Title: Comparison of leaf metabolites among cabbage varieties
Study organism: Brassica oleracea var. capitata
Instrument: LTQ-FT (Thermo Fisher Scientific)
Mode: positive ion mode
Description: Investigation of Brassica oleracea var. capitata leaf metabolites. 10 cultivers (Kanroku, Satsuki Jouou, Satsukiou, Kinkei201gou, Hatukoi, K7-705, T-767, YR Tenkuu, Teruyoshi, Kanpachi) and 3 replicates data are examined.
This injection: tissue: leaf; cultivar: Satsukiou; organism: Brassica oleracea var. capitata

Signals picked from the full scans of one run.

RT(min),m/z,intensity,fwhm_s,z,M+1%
3.92,307.989,7.9e3,18,-,-
3.92,309.986,7.1e3,17,-,-
4.03,265.954,3.6e4,35,-,-
4.03,610.274,2.6e4,40,-,-
4.03,376.034,1.3e4,15,-,-
4.03,267.949,9.2e3,21,-,-
4.03,265.952,8.9e3,13,-,-
4.03,308.997,6.8e3,17,-,-
4.03,265.949,5.6e3,15,-,-
4.08,235.176,2.4e4,13,-,-
4.08,311.992,1.4e4,15,-,-
4.08,310.998,1.1e4,13,-,-
4.17,312.998,1.2e4,17,-,-
4.20,236.182,8.8e3,28,-,-
4.30,267.951,4.3e4,23,-,-
4.30,810.438,4.1e4,8,2,90
4.30,540.612,4.0e4,10,3,58
4.30,235.183,3.1e4,12,-,-
4.30,810.339,2.8e4,8,2,81
4.30,380.032,2.3e4,15,-,-
4.30,312.998,2.1e4,12,-,-
4.30,269.948,1.2e4,25,-,-
4.30,309.986,8.8e3,12,-,-
4.30,609.221,8.4e3,16,-,-
4.30,313.992,8.1e3,23,-,-
4.30,810.978,5.5e3,20,-,-
4.36,235.185,6.2e3,12,-,-
4.39,311.005,8.5e3,18,-,-
4.42,1124.721,1.1e4,25,-,-
4.42,310.994,8.2e3,7,-,-
4.45,236.184,4.8e4,25,-,-
4.45,641.271,2.3e4,8,1,34
4.45,834.410,1.9e4,8,-,-
4.45,818.396,1.9e4,5,-,-
4.45,377.041,1.6e4,15,-,-
4.45,1116.055,1.6e4,12,-,-
4.45,608.266,1.2e4,8,-,-
4.45,657.266,1.2e4,23,-,-
4.45,812.359,8.7e3,12,-,-
4.45,307.988,7.9e3,27,-,-
4.45,265.949,6.9e3,8,-,-
4.45,1125.606,6.5e3,47,-,-
4.48,310.003,2.0e4,17,-,-
4.48,311.999,7.0e3,15,-,-
4.56,235.176,4.1e4,18,1,25
4.56,235.183,3.4e4,8,-,-
4.56,1101.617,3.2e4,19,-,-
4.56,1115.554,2.7e4,11,-,-
4.56,812.418,2.5e4,10,-,-
4.56,626.279,2.0e4,13,-,-
4.56,1104.707,1.8e4,8,-,-
4.56,811.901,1.8e4,8,-,-
4.56,818.897,1.3e4,10,-,-
4.56,611.277,1.3e4,11,-,-
4.56,818.371,1.1e4,13,2,68
4.56,313.992,1.1e4,5,-,-
4.56,609.388,8.5e3,15,-,-
4.56,1103.627,7.6e3,14,-,-
4.56,312.991,6.7e3,15,-,-
4.56,1217.609,5.9e3,15,-,-
4.70,1119.727,3.9e4,11,1,34
4.70,380.032,3.8e4,13,-,-
4.70,1115.055,3.6e4,13,1,36
4.70,570.326,3.5e4,21,-,-
4.70,1080.556,3.0e4,8,-,-
4.70,641.271,2.8e4,13,-,-
4.70,834.409,2.7e4,8,2,113
4.70,269.948,2.7e4,10,-,-
4.70,311.988,1.9e4,11,-,-
4.70,313.992,1.9e4,6,-,-
4.70,1102.617,1.6e4,13,-,-
4.70,1080.889,1.6e4,10,-,-
4.70,818.397,1.6e4,17,2,112
4.70,818.371,1.5e4,10,-,-
4.70,265.952,1.5e4,13,-,-
4.70,626.345,1.4e4,15,-,-
4.70,579.270,1.2e4,11,-,-
4.70,829.390,1.2e4,11,2,76
4.70,608.275,1.1e4,13,-,-
4.70,1081.225,9.1e3,15,-,-
4.70,613.276,9.0e3,10,-,-
4.70,610.319,8.8e3,10,-,-
4.70,1126.047,7.9e3,13,-,-
4.70,1125.616,7.7e3,19,-,-
4.70,1118.651,6.6e3,10,-,-
4.70,308.977,6.3e3,27,-,-
4.75,1123.719,1.7e4,13,-,-
4.78,1123.534,6.4e3,33,-,-
4.80,311.992,1.6e4,7,-,-
4.80,309.986,9.8e3,7,-,-
4.80,812.403,9.3e3,23,-,-
4.80,1233.550,7.2e3,7,-,-
4.80,310.997,6.1e3,13,-,-
4.80,265.956,5.8e3,9,-,-
4.92,540.613,4.4e4,8,3,77
4.92,1114.555,3.1e4,8,-,-
4.92,834.409,2.0e4,8,-,-
4.92,377.042,1.9e4,6,-,-
4.92,609.230,1.7e4,8,-,-
4.92,313.992,1.4e4,8,-,-
4.92,1116.061,1.3e4,8,-,-
4.92,309.986,1.3e4,8,-,-
4.92,657.266,1.2e4,8,-,-
4.92,269.948,1.2e4,8,-,-
4.92,610.241,1.1e4,10,-,-
4.92,810.826,7.4e3,10,-,-
4.92,609.220,7.4e3,8,-,-
5.15,609.238,4.3e4,19,1,22
5.15,810.339,3.7e4,8,2,72
5.15,811.440,2.4e4,15,-,-
5.15,810.957,2.4e4,8,-,-
5.15,269.948,1.6e4,10,-,-
5.15,612.289,1.6e4,23,-,-
5.15,1116.059,1.6e4,8,-,-
5.15,579.271,1.5e4,13,-,-
5.15,377.042,1.4e4,32,1,27
5.15,1102.637,1.2e4,19,-,-
5.15,1362.767,1.2e4,16,-,-
5.15,657.266,1.1e4,10,-,-
5.15,812.402,9.6e3,18,-,-
5.15,642.275,7.7e3,16,-,-
5.15,1101.555,6.5e3,11,1,81
5.15,609.220,6.4e3,21,-,-
5.15,1217.605,6.2e3,8,-,-
5.19,236.185,2.3e4,15,-,-
5.25,1124.722,1.4e4,91,-,-
5.25,609.229,1.0e4,13,-,-
5.25,1220.568,5.9e3,25,-,-
5.27,311.992,4.1e4,7,-,-
5.27,1114.553,3.9e4,7,2,101
5.27,570.325,2.7e4,15,-,-
5.27,641.271,2.5e4,7,-,-
5.27,834.410,2.4e4,9,2,90
5.27,269.948,2.2e4,7,-,-
5.27,818.371,2.1e4,9,2,52
5.27,1495.852,1.7e4,7,-,-
5.27,1102.618,1.7e4,23,-,-
5.27,608.274,1.6e4,7,-,-
5.27,1080.555,1.6e4,7,3,173
5.27,829.892,1.3e4,7,-,-
5.27,818.397,1.2e4,13,2,126
5.27,811.942,9.8e3,13,-,-
5.27,1114.983,9.8e3,16,-,-
5.27,1118.654,9.8e3,13,-,-
5.27,821.391,7.7e3,7,-,-
5.27,613.276,7.3e3,15,-,-
5.27,829.390,6.1e3,13,-,-
5.27,1103.640,6.1e3,7,-,-
5.56,1361.765,4.5e4,8,-,-
5.56,235.176,4.5e4,8,1,20
5.56,1119.726,4.4e4,8,-,-
5.56,1115.055,4.3e4,8,2,69
5.56,641.271,3.0e4,8,-,-
5.56,308.006,2.9e4,8,-,-
5.56,311.988,2.7e4,8,-,-
5.56,818.368,2.5e4,8,-,-
5.56,834.409,2.5e4,8,2,110
5.56,626.278,2.0e4,10,-,-
5.56,1102.623,1.9e4,7,-,-
5.56,269.948,1.8e4,10,-,-
5.56,818.898,1.7e4,5,-,-
5.56,378.030,1.4e4,10,-,-
5.56,810.955,1.4e4,8,2,68
5.56,818.439,1.2e4,10,-,-
5.56,376.028,1.2e4,8,-,-
5.56,1102.770,1.0e4,12,-,-
5.56,267.953,9.9e3,14,-,-
5.56,625.251,9.6e3,12,-,-
5.56,265.948,9.2e3,12,-,-
5.56,818.873,8.9e3,12,-,-
5.56,821.896,8.8e3,8,-,-
5.92,810.938,4.3e4,15,1,31
5.92,312.998,3.4e4,7,-,-
5.92,834.409,2.6e4,16,-,-
5.92,811.901,2.4e4,16,-,-
5.92,818.900,2.3e4,7,-,-
5.92,377.041,2.3e4,8,-,-
5.92,311.988,2.2e4,7,-,-
5.92,611.299,1.7e4,11,-,-
5.92,1126.052,1.7e4,7,-,-
5.92,269.948,1.6e4,7,-,-
5.92,1116.057,1.6e4,15,-,-
5.92,236.182,1.4e4,8,-,-
5.92,818.396,1.4e4,16,-,-
5.92,818.367,1.2e4,16,2,94
5.92,829.390,1.1e4,8,-,-
5.92,1120.728,1.0e4,16,-,-
5.92,1118.656,8.5e3,15,-,-
5.92,613.276,8.5e3,12,-,-
5.92,812.920,7.2e3,24,-,-
5.95,609.237,3.3e4,10,-,-
5.95,1102.637,9.4e3,23,-,-
5.95,810.477,6.1e3,16,-,-
6.00,307.989,1.2e4,13,-,-
6.00,1218.520,5.5e3,22,-,-
6.03,1217.471,6.2e3,16,1,55
6.03,310.008,5.7e3,13,-,-
6.08,308.008,9.0e3,16,-,-
6.11,236.184,3.9e4,18,-,-
6.16,380.032,2.9e4,24,-,-
